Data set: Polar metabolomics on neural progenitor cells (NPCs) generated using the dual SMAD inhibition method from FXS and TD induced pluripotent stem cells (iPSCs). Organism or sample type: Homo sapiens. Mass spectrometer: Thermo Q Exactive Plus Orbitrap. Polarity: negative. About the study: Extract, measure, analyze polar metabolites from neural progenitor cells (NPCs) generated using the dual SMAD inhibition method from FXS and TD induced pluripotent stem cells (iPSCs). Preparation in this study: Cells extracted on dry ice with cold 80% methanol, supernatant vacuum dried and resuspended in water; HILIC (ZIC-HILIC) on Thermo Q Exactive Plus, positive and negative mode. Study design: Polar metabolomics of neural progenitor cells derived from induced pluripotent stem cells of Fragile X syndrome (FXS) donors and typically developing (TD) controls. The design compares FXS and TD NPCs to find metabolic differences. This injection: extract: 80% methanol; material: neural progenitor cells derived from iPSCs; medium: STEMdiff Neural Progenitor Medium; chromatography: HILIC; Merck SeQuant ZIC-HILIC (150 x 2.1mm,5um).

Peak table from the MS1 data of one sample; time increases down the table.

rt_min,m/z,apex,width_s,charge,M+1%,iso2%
3.46,323.138,1.3e5,114,-,-,-
3.49,220.028,2.1e5,17,-,-,-
3.49,96.976,1.8e5,13,-,-,-
3.51,154.025,2.8e5,29,-,-,-
3.51,80.024,2.0e5,17,-,-,-
3.51,147.075,1.9e5,19,-,-,-
3.51,195.088,1.9e5,16,-,-,-
3.51,94.037,1.8e5,29,-,-,-
3.51,150.049,1.8e5,11,-,-,-
3.51,142.061,1.7e5,6,-,-,-
3.51,165.030,1.5e5,19,-,-,-
3.51,109.998,1.4e5,10,-,-,-
3.54,174.030,3.1e5,86,-,-,-
3.54,112.998,2.1e5,23,-,-,-
3.54,219.052,2.1e5,13,-,-,-
3.54,144.043,1.6e5,6,-,-,-
3.54,193.036,1.6e5,7,-,-,-
3.54,151.014,1.5e5,6,-,-,-
3.54,126.055,1.4e5,11,-,-,-
3.56,162.959,2.0e5,36,-,-,-
3.58,87.044,4.5e5,71,-,-,-
3.58,107.049,3.3e5,174,-,-,-
3.58,272.090,1.3e5,4,-,-,-
3.63,203.001,2.2e5,11,-,-,-
3.63,108.027,1.9e5,6,-,-,-
3.63,820.572,1.7e5,10,-,-,-
3.63,139.069,1.5e5,7,-,-,-
3.63,161.054,1.5e5,6,-,-,-
3.65,198.954,2.8e5,94,-,-,-
3.65,191.082,2.7e5,23,-,-,-
3.65,123.038,2.6e5,20,-,-,-
3.65,130.050,1.6e5,13,-,-,-
3.65,122.043,1.2e5,6,-,-,-
3.68,135.970,2.6e5,90,-,-,-
3.68,101.034,2.1e5,20,-,-,-
3.70,168.066,1.2e6,14,-,-,-
3.70,190.081,2.4e5,10,-,-,-
3.70,73.028,1.9e5,21,-,-,-
3.70,192.052,1.9e5,11,-,-,-
3.73,150.055,2.8e5,14,-,-,-
